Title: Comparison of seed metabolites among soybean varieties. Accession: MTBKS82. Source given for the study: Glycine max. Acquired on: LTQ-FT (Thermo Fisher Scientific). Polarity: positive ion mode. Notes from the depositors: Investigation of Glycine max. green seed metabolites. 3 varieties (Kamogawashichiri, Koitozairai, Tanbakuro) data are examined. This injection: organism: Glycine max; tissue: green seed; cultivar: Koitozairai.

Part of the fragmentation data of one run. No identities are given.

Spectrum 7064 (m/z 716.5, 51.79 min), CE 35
(573.4 18%)|(575.0 24%)|(575.6 100%)|
(576.6 50%)|(696.4 2%)|(697.9 2%)|
(698.8 2%)

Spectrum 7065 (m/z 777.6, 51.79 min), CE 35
(405.2 11%)|(560.6 12%)|(573.2 11%)|
(615.6 100%)|(616.7 18%)|(657.7 25%)|
(740.5 18%)|(741.5 34%)|(759.3 84%)|
(760.4 17%)

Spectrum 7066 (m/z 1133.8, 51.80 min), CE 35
(1043.3 2%)|(1101.5 100%)|(1102.5 45%)

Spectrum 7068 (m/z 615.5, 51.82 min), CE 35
(335.4 13%)|(337.3 11%)|(503.4 9%)|
(505.6 14%)|(523.6 36%)|(524.5 14%)|
(541.5 22%)|(559.4 13%)|(597.5 100%)|
(598.6 38%)

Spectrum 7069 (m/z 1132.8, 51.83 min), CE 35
(665.4 5%)|(1043.5 6%)|(1083.5 2%)|
(1101.4 100%)|(1102.4 3%)

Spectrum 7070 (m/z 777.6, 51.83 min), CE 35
(447.3 12%)|(481.4 19%)|(615.5 100%)|
(616.7 26%)|(664.5 13%)|(699.4 24%)|
(723.4 28%)|(741.2 96%)|(759.4 89%)|
(760.3 21%)

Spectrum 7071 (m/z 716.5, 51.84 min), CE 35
(573.5 17%)|(575.5 100%)|(576.6 32%)|
(698.4 4%)

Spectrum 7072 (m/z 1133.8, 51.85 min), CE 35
(665.3 3%)|(666.3 3%)|(1043.5 3%)|
(1044.5 2%)|(1083.8 2%)|(1100.9 8%)|
(1101.5 100%)|(1102.6 57%)

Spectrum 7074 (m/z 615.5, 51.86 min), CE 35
(335.4 7%)|(491.6 7%)|(503.6 9%)|
(505.5 16%)|(523.4 29%)|(524.6 9%)|
(541.5 15%)|(545.5 9%)|(597.5 100%)|
(598.6 28%)

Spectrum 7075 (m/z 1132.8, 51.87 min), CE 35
(665.4 3%)|(1043.4 2%)|(1083.7 3%)|
(1101.5 100%)|(1102.5 4%)

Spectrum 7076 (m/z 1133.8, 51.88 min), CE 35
(1044.5 3%)|(1101.5 100%)|(1102.5 46%)

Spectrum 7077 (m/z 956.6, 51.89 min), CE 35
(335.3 5%)|(337.4 2%)|(503.3 3%)|
(505.5 2%)|(597.5 24%)|(615.6 100%)|
(616.5 4%)|(758.9 3%)|(759.6 2%)

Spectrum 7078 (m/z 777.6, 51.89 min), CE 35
(268.2 15%)|(337.3 22%)|(461.5 21%)|
(615.5 44%)|(633.7 20%)|(689.2 14%)|
(723.6 18%)|(741.4 68%)|(759.3 100%)|
(760.5 25%)

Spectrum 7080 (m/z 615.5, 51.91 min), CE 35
(335.3 9%)|(337.4 12%)|(489.5 9%)|
(505.4 13%)|(523.5 26%)|(524.5 8%)|
(541.6 15%)|(559.6 8%)|(597.5 100%)|
(598.6 34%)

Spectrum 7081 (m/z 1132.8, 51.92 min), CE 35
(665.4 2%)|(1043.5 5%)|(1101.4 100%)|
(1102.6 2%)

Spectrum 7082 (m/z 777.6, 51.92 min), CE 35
(335.4 13%)|(463.4 10%)|(573.8 10%)|
(615.6 100%)|(616.6 20%)|(669.6 14%)|
(699.3 12%)|(723.5 25%)|(741.5 38%)|
(759.5 97%)

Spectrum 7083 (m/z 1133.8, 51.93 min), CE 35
(665.3 3%)|(1043.5 3%)|(1101.5 100%)|
(1102.5 53%)

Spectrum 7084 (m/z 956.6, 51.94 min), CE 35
(335.2 6%)|(337.4 4%)|(503.4 3%)|
(597.5 19%)|(615.5 100%)|(616.5 6%)|
(741.6 3%)|(759.3 2%)

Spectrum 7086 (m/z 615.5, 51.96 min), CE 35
(335.4 9%)|(337.6 11%)|(505.5 18%)|
(517.4 12%)|(523.5 25%)|(524.6 10%)|
(531.5 14%)|(541.5 17%)|(597.5 100%)|
(598.6 37%)

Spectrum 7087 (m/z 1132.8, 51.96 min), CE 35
(665.4 3%)|(1043.4 4%)|(1101.5 100%)|
(1102.6 3%)

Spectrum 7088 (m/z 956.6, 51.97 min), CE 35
(335.3 2%)|(337.3 4%)|(523.7 3%)|
(597.5 16%)|(615.5 100%)|(616.6 2%)|
(759.3 4%)

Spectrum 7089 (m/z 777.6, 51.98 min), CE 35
(553.5 24%)|(615.7 66%)|(616.7 56%)|
(658.9 23%)|(699.5 31%)|(723.3 60%)|
(741.7 100%)|(757.4 24%)|(758.7 87%)|
(759.5 79%)

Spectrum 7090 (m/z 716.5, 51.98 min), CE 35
(573.5 14%)|(575.5 100%)|(576.6 30%)|
(698.6 4%)

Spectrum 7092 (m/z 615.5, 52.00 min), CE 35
(335.4 10%)|(337.3 12%)|(489.3 9%)|
(505.5 13%)|(523.5 37%)|(524.6 12%)|
(531.4 9%)|(541.5 22%)|(597.5 100%)|
(598.5 46%)

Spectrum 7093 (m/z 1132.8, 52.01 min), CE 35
(665.4 4%)|(1043.4 5%)|(1101.5 100%)|
(1102.7 6%)

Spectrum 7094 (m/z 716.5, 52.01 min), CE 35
(573.6 20%)|(574.8 17%)|(575.6 100%)|
(576.6 36%)|(698.5 5%)

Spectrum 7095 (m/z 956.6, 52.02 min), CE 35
(335.4 4%)|(337.5 3%)|(597.5 19%)|
(615.5 100%)|(616.7 4%)

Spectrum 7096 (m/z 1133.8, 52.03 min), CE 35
(665.4 2%)|(1043.4 2%)|(1044.4 3%)|
(1101.5 100%)|(1102.6 46%)

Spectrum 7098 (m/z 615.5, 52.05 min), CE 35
(335.3 11%)|(337.3 11%)|(489.6 10%)|
(491.5 10%)|(503.5 10%)|(523.5 29%)|
(524.6 11%)|(541.5 17%)|(597.6 100%)|
(598.7 35%)

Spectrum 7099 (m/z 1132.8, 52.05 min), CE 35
(665.2 2%)|(1043.4 3%)|(1083.6 2%)|
(1101.4 100%)|(1102.7 4%)

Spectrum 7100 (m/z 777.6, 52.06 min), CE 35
(337.3 8%)|(376.1 13%)|(405.5 21%)|
(597.6 14%)|(615.6 48%)|(666.2 9%)|
(699.3 9%)|(732.6 8%)|(741.4 40%)|
(759.4 100%)

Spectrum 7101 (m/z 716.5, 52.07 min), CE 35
(573.5 19%)|(574.8 14%)|(575.6 100%)|
(576.5 39%)|(698.3 3%)

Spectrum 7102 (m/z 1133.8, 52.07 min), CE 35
(1043.5 3%)|(1044.5 2%)|(1101.4 100%)|
(1102.6 45%)

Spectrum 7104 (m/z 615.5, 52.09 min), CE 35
(337.3 10%)|(491.6 17%)|(503.4 12%)|
(505.1 11%)|(523.5 19%)|(531.4 15%)|
(541.5 18%)|(559.6 10%)|(597.6 100%)|
(598.5 42%)

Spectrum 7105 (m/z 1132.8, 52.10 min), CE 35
(665.1 2%)|(1043.7 3%)|(1083.7 2%)|
(1101.4 100%)|(1102.5 3%)

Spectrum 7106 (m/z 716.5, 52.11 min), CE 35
(573.5 23%)|(575.0 25%)|(575.6 100%)|
(576.6 28%)|(697.5 2%)|(698.3 8%)

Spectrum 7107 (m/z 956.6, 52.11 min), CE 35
(337.5 4%)|(597.6 11%)|(615.5 100%)|
(759.4 5%)

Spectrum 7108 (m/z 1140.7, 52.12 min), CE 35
(1010.6 5%)|(1053.6 3%)|(1081.6 100%)|
(1082.7 51%)|(1083.7 18%)|(1084.6 4%)|
(1111.7 4%)|(1121.7 35%)|(1122.7 21%)|
(1123.7 7%)

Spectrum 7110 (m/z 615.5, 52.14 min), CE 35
(317.2 11%)|(335.4 9%)|(337.3 12%)|
(505.4 14%)|(523.5 30%)|(524.5 13%)|
(541.6 11%)|(559.3 9%)|(597.5 100%)|
(598.7 24%)

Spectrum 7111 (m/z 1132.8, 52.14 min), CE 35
(665.3 3%)|(892.5 4%)|(1043.5 4%)|
(1101.5 100%)

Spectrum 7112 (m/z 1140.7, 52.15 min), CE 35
(1010.6 4%)|(1053.7 6%)|(1081.0 5%)|
(1081.7 100%)|(1082.7 62%)|(1083.6 26%)|
(1084.7 6%)|(1121.7 45%)|(1122.7 21%)|
(1123.8 9%)

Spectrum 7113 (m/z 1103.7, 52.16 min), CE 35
(486.4 10%)|(647.3 21%)|(665.3 100%)|
(666.4 33%)|(891.8 11%)|(892.5 12%)|
(1043.5 32%)|(1044.5 15%)|(1083.7 16%)|
(1084.7 11%)

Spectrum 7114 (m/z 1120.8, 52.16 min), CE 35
(665.4 44%)|(666.4 68%)|(893.3 19%)|
(1010.5 6%)|(1043.6 14%)|(1044.4 53%)|
(1084.7 24%)|(1093.7 9%)|(1101.7 48%)|
(1102.6 100%)

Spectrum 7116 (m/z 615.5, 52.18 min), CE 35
(335.5 10%)|(337.4 9%)|(475.5 8%)|
(505.5 10%)|(523.5 29%)|(531.3 9%)|
(541.5 16%)|(559.4 8%)|(597.5 100%)|
(598.5 30%)

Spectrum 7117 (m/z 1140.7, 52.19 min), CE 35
(1010.7 6%)|(1011.6 3%)|(1053.7 4%)|
(1081.7 100%)|(1082.7 52%)|(1083.7 24%)|
(1084.7 6%)|(1121.7 33%)|(1122.7 28%)|
(1123.7 9%)

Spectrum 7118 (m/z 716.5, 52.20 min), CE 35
(573.5 14%)|(575.5 100%)|(576.6 31%)|
(698.4 4%)

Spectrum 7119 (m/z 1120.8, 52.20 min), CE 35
(647.1 10%)|(665.4 58%)|(666.4 72%)|
(892.6 13%)|(893.3 20%)|(1044.6 33%)|
(1084.7 31%)|(1101.6 38%)|(1102.5 100%)|
(1103.7 10%)

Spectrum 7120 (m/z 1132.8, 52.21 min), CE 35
(665.5 3%)|(1043.5 6%)|(1083.8 2%)|
(1101.5 100%)

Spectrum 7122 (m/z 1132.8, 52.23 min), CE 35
(665.5 5%)|(1043.2 4%)|(1043.9 4%)|
(1083.5 2%)|(1101.5 100%)

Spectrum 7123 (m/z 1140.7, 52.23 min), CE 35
(1010.6 5%)|(1053.6 4%)|(1081.7 100%)|
(1082.7 57%)|(1083.7 22%)|(1084.7 7%)|
(1111.7 4%)|(1121.7 32%)|(1122.7 20%)|
(1123.7 5%)

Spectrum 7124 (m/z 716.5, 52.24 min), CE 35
(573.4 12%)|(575.5 100%)|(576.6 36%)|
(697.4 2%)|(698.5 4%)

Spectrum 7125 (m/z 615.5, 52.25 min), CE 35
(491.6 13%)|(505.6 14%)|(517.5 12%)|
(523.4 27%)|(524.5 11%)|(531.5 11%)|
(541.7 17%)|(559.5 11%)|(597.5 100%)|
(598.5 23%)

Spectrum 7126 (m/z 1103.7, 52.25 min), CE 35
(485.6 12%)|(486.3 14%)|(647.4 19%)|
(665.3 100%)|(666.4 36%)|(1043.5 25%)|
(1044.5 19%)|(1045.5 11%)|(1083.7 16%)|
(1084.7 13%)

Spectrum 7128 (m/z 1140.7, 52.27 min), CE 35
(914.6 3%)|(1010.6 3%)|(1054.8 3%)|
(1081.7 100%)|(1082.7 52%)|(1083.7 24%)|
(1084.6 7%)|(1121.7 40%)|(1122.7 25%)|
(1123.7 12%)

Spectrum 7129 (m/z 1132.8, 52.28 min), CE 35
(665.4 5%)|(1043.5 4%)|(1083.9 3%)|
(1101.5 100%)|(1102.4 3%)

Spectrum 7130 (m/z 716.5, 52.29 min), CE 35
(573.5 11%)|(575.4 100%)|(576.5 32%)|
(697.5 2%)|(698.6 6%)

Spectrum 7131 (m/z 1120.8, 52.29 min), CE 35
(665.3 36%)|(666.4 48%)|(892.4 7%)|
(893.4 13%)|(1043.4 9%)|(1044.5 44%)|
(1084.5 16%)|(1094.7 7%)|(1101.4 43%)|
(1102.5 100%)

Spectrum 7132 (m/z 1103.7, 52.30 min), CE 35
(485.3 11%)|(486.2 13%)|(607.4 11%)|
(647.4 22%)|(665.3 100%)|(666.4 38%)|
(1043.5 36%)|(1044.5 25%)|(1083.6 16%)|
(1084.7 10%)

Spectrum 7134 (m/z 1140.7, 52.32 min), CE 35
(1010.7 7%)|(1053.6 5%)|(1081.7 100%)|
(1082.7 64%)|(1083.7 23%)|(1084.6 8%)|
(1111.6 3%)|(1121.7 41%)|(1122.7 27%)|
(1123.8 10%)

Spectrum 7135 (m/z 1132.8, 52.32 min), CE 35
(665.4 5%)|(892.5 2%)|(1043.4 4%)|
(1083.6 2%)|(1101.5 100%)|(1102.6 3%)

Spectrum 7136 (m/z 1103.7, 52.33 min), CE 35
(485.3 18%)|(486.4 16%)|(647.3 24%)|
(665.4 100%)|(666.4 43%)|(892.4 15%)|
(1043.5 40%)|(1044.6 26%)|(1083.6 21%)|
(1084.6 16%)

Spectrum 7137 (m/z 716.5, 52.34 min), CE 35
(573.4 14%)|(575.0 31%)|(575.6 100%)|
(576.5 42%)|(697.2 4%)|(698.6 7%)

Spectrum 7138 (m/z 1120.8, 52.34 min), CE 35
(665.3 41%)|(666.4 34%)|(893.7 7%)|
(1044.5 22%)|(1084.8 18%)|(1087.7 10%)|
(1093.6 9%)|(1101.5 31%)|(1102.6 100%)|
(1103.5 8%)

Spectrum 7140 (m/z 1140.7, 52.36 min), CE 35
(1010.6 4%)|(1053.7 4%)|(1081.7 100%)|
(1082.7 59%)|(1083.7 21%)|(1084.8 5%)|
(1111.7 4%)|(1121.7 39%)|(1122.7 24%)|
(1123.7 13%)

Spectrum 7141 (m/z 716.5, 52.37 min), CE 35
(573.5 17%)|(575.4 100%)|(576.5 44%)|
(697.4 3%)|(698.5 4%)

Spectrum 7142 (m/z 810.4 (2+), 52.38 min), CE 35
(666.6 21%)|(680.1 100%)|(681.1 19%)|
(722.7 27%)|(736.4 100%)|(737.2 78%)|
(788.1 25%)|(1065.6 16%)|(1164.6 40%)|
(1222.6 17%)

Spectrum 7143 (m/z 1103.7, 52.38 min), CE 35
(486.3 18%)|(647.3 23%)|(648.4 11%)|
(665.4 100%)|(666.4 35%)|(892.5 14%)|
(1043.5 39%)|(1044.6 18%)|(1083.7 23%)|
(1084.8 13%)

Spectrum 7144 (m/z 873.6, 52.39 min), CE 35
(533.4 57%)|(534.4 20%)|(535.4 4%)|
(561.4 2%)|(592.5 24%)|(593.4 100%)|
(594.4 38%)|(595.5 8%)

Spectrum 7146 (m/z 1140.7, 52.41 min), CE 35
(1010.7 6%)|(1081.6 100%)|(1082.7 61%)|
(1083.7 20%)|(1084.7 7%)|(1111.8 3%)|
(1121.7 39%)|(1122.7 23%)|(1123.7 9%)|
(1124.8 3%)

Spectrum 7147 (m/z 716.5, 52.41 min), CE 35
(573.5 16%)|(574.9 16%)|(575.6 100%)|
(576.6 42%)|(697.1 3%)|(698.3 6%)

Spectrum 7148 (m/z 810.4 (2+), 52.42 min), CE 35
(666.1 32%)|(679.9 84%)|(680.6 60%)|
(722.3 14%)|(722.9 21%)|(736.4 100%)|
(737.0 97%)|(788.1 36%)|(1164.7 33%)|
(1165.6 18%)

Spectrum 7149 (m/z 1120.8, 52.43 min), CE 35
(570.5 8%)|(665.2 30%)|(666.4 38%)|
(893.5 12%)|(1043.7 10%)|(1044.5 35%)|
(1084.5 20%)|(1093.9 16%)|(1101.5 19%)|
(1102.6 100%)

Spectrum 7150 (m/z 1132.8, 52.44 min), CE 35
(665.3 3%)|(1043.4 3%)|(1083.8 2%)|
(1101.5 100%)|(1102.5 4%)

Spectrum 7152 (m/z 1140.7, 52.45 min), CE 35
(1010.7 5%)|(1011.7 4%)|(1053.7 5%)|
(1081.6 100%)|(1082.7 66%)|(1083.7 29%)|
(1084.7 6%)|(1121.7 42%)|(1122.7 27%)|
(1123.8 7%)

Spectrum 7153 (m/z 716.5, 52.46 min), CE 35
(573.4 13%)|(575.5 100%)|(576.5 42%)|
(698.5 5%)

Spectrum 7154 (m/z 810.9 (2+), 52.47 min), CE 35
(666.1 19%)|(680.1 60%)|(681.1 13%)|
(722.6 16%)|(728.0 11%)|(736.7 100%)|
(737.7 15%)|(1164.7 17%)|(1165.7 11%)|
(1221.6 11%)

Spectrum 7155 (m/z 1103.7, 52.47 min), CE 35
(485.3 14%)|(486.3 13%)|(647.3 15%)|
(665.3 100%)|(666.4 40%)|(667.5 13%)|
(892.4 18%)|(1043.5 32%)|(1044.4 21%)|
(1083.6 21%)

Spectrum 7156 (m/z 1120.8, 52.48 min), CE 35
(648.3 10%)|(665.3 35%)|(666.4 38%)|
(893.5 9%)|(1044.1 23%)|(1044.7 23%)|
(1084.6 20%)|(1093.8 17%)|(1101.5 15%)|
(1102.5 100%)

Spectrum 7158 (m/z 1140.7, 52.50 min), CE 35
(1011.7 3%)|(1053.6 4%)|(1081.6 100%)|
(1082.6 56%)|(1083.7 24%)|(1084.8 4%)|
(1121.7 37%)|(1122.7 20%)|(1123.8 8%)|
(1124.7 3%)

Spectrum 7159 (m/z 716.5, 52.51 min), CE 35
(573.5 17%)|(574.8 10%)|(575.5 100%)|
(576.6 38%)|(698.4 3%)

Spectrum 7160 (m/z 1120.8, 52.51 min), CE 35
(665.3 56%)|(666.3 44%)|(892.2 9%)|
(1043.5 12%)|(1044.4 48%)|(1084.8 26%)|
(1093.7 17%)|(1094.7 11%)|(1101.6 38%)|
(1102.5 100%)

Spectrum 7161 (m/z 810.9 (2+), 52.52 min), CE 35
(666.1 16%)|(680.3 77%)|(722.7 19%)|
(736.6 100%)|(737.6 21%)|(788.1 18%)|
(1065.6 14%)|(1164.6 19%)|(1165.7 11%)|
(1221.7 10%)

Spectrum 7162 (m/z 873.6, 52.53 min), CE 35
(533.3 49%)|(534.4 22%)|(535.4 4%)|
(561.4 3%)|(592.3 17%)|(593.4 100%)|
(594.3 43%)|(595.4 7%)

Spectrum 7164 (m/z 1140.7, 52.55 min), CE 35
(1010.5 5%)|(1011.7 3%)|(1053.6 4%)|
(1081.6 100%)|(1082.7 55%)|(1083.7 17%)|
(1084.8 4%)|(1121.7 34%)|(1122.7 22%)|
(1123.7 9%)

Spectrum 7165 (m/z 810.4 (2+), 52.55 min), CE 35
(665.9 23%)|(680.2 100%)|(681.0 16%)|
(722.7 31%)|(736.4 98%)|(737.1 92%)|
(788.2 33%)|(1164.6 33%)|(1165.6 24%)|
(1221.6 20%)

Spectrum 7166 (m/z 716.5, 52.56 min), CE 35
(573.4 13%)|(575.4 100%)|(576.6 35%)

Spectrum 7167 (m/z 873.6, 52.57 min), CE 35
(533.4 59%)|(534.4 24%)|(535.4 4%)|
(561.4 3%)|(592.4 19%)|(593.4 100%)|
(594.4 40%)|(595.4 9%)|(596.4 2%)

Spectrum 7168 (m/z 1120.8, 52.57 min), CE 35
(648.5 9%)|(665.3 40%)|(666.5 43%)|
(892.1 7%)|(1011.5 6%)|(1044.5 32%)|
(1084.5 18%)|(1093.7 11%)|(1101.6 42%)|
(1102.6 100%)

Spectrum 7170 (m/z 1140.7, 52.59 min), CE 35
(1010.6 3%)|(1011.7 3%)|(1081.6 100%)|
(1082.7 51%)|(1083.7 22%)|(1084.7 5%)|
(1111.7 5%)|(1121.7 42%)|(1122.6 22%)|
(1123.7 9%)

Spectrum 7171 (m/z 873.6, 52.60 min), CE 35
(533.3 52%)|(534.3 20%)|(535.4 4%)|
(592.3 16%)|(593.4 100%)|(594.4 34%)|
(595.4 8%)

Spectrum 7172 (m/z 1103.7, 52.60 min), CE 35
(485.3 17%)|(486.4 14%)|(647.4 17%)|
(665.4 100%)|(666.4 38%)|(892.4 14%)|
(1043.5 37%)|(1044.6 20%)|(1083.7 22%)|
(1084.6 14%)

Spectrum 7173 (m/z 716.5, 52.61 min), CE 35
(336.9 2%)|(573.5 16%)|(575.4 100%)|
(576.5 30%)|(697.5 2%)

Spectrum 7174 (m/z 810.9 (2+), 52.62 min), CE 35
(666.2 22%)|(680.2 100%)|(681.1 13%)|
(722.5 24%)|(736.3 77%)|(737.2 89%)|
(788.2 33%)|(1065.5 15%)|(1164.6 33%)|
(1165.7 16%)

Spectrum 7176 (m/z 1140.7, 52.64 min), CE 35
(1010.7 5%)|(1053.6 5%)|(1081.6 100%)|
(1082.6 55%)|(1083.7 19%)|(1084.7 4%)|
(1111.9 3%)|(1121.7 34%)|(1122.8 29%)|
(1123.7 6%)

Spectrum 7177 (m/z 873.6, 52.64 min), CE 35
(533.4 57%)|(534.4 22%)|(535.5 5%)|
(561.4 3%)|(592.5 22%)|(593.4 100%)|
(594.4 38%)|(595.4 8%)

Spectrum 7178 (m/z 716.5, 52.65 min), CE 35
(573.5 19%)|(575.4 100%)|(576.5 32%)

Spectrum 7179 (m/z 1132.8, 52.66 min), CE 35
(665.5 3%)|(1043.6 6%)|(1101.5 100%)|
(1102.4 4%)

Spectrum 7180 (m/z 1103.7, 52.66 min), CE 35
(486.4 11%)|(647.4 15%)|(665.3 100%)|
(666.3 39%)|(667.4 10%)|(892.4 10%)|
(1043.5 28%)|(1044.5 19%)|(1083.6 20%)|
(1084.6 14%)

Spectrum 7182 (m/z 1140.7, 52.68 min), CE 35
(1010.7 4%)|(1011.7 3%)|(1053.7 4%)|
(1081.7 100%)|(1082.7 58%)|(1083.6 26%)|
(1084.7 5%)|(1121.6 40%)|(1122.7 21%)|
(1123.7 9%)

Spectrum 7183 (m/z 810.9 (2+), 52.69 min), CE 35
(666.0 16%)|(680.1 65%)|(681.1 15%)|
(723.1 12%)|(736.4 100%)|(737.1 73%)|
(788.2 21%)|(1065.6 12%)|(1164.6 27%)|
(1165.7 15%)

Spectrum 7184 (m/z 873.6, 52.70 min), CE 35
(533.4 49%)|(534.4 20%)|(535.4 4%)|
(561.4 2%)|(592.3 13%)|(593.4 100%)|
(594.4 37%)|(595.3 7%)

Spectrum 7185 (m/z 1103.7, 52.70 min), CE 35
(485.3 10%)|(486.3 12%)|(647.4 22%)|
(665.3 100%)|(666.4 38%)|(892.4 14%)|
(1043.5 31%)|(1044.5 21%)|(1083.7 22%)|
(1084.7 14%)

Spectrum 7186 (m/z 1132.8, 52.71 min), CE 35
(1043.5 5%)|(1101.4 100%)

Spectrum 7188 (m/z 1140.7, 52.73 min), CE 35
(914.7 2%)|(1010.6 5%)|(1053.7 2%)|
(1081.7 100%)|(1082.8 49%)|(1083.7 20%)|
(1084.7 6%)|(1121.7 39%)|(1122.7 20%)|
(1123.7 11%)

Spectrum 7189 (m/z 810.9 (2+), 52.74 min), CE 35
(666.1 19%)|(680.1 52%)|(680.9 12%)|
(722.7 11%)|(736.7 100%)|(737.8 14%)|
(787.9 12%)|(1164.6 18%)|(1165.6 11%)|
(1221.6 9%)

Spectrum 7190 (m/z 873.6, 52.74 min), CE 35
(533.4 53%)|(534.4 19%)|(535.3 4%)|
(561.4 2%)|(592.4 20%)|(593.4 100%)|
(594.4 36%)|(595.4 7%)

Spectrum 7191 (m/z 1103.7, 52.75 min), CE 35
(485.4 16%)|(607.4 12%)|(647.3 22%)|
(665.3 100%)|(666.3 42%)|(892.6 16%)|
(1043.5 40%)|(1044.5 23%)|(1083.6 21%)|
(1084.7 15%)

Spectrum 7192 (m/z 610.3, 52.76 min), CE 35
(195.2 16%)|(236.3 10%)|(365.4 12%)|
(368.2 10%)|(397.3 96%)|(398.3 23%)|
(436.2 14%)|(448.2 100%)|(449.3 25%)|
(577.4 25%)

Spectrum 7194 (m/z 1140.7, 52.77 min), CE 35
(1010.6 5%)|(1011.8 3%)|(1053.8 4%)|
(1081.7 100%)|(1082.7 54%)|(1083.7 20%)|
(1084.7 5%)|(1121.7 42%)|(1122.7 18%)|
(1123.7 8%)

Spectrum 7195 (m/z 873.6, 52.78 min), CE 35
(533.4 55%)|(534.4 22%)|(535.4 4%)|
(592.6 25%)|(593.4 100%)|(594.4 35%)|
(595.4 7%)

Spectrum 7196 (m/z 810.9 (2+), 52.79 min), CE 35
(666.1 16%)|(680.1 69%)|(722.6 20%)|
(736.6 100%)|(737.6 27%)|(788.2 25%)|
(793.7 11%)|(1065.5 14%)|(1164.6 22%)|
(1165.6 12%)

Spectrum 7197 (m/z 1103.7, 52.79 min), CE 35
(485.3 12%)|(486.4 15%)|(647.3 23%)|
(665.4 100%)|(666.4 30%)|(892.5 16%)|
(1043.5 38%)|(1044.6 19%)|(1083.6 23%)|
(1084.6 17%)

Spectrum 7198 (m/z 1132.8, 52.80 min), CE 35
(665.1 4%)|(1043.6 5%)|(1101.5 100%)

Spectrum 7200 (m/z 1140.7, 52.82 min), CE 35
(1010.6 6%)|(1053.7 4%)|(1081.6 100%)|
(1082.7 55%)|(1083.6 24%)|(1084.6 6%)|
(1111.7 3%)|(1121.7 38%)|(1122.7 24%)|
(1123.7 8%)

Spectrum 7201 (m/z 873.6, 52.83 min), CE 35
(533.3 50%)|(534.4 18%)|(535.4 4%)|
(561.4 2%)|(592.3 14%)|(593.4 100%)|
(594.4 34%)|(595.4 6%)

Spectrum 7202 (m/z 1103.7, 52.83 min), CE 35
(485.4 12%)|(486.4 13%)|(647.3 16%)|
(665.4 100%)|(666.4 40%)|(892.4 16%)|
(1043.4 32%)|(1044.5 18%)|(1083.6 22%)|
(1084.7 11%)

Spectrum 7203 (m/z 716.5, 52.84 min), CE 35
(535.4 2%)|(573.5 31%)|(574.7 9%)|
(575.5 100%)|(576.5 44%)|(603.6 3%)|
(698.5 4%)|(699.4 3%)

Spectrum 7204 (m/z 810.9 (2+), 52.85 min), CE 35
(666.2 22%)|(680.1 60%)|(681.0 14%)|
(736.7 100%)|(737.6 26%)|(787.9 9%)|
(1065.6 11%)|(1164.5 21%)|(1165.6 14%)|
(1221.5 9%)
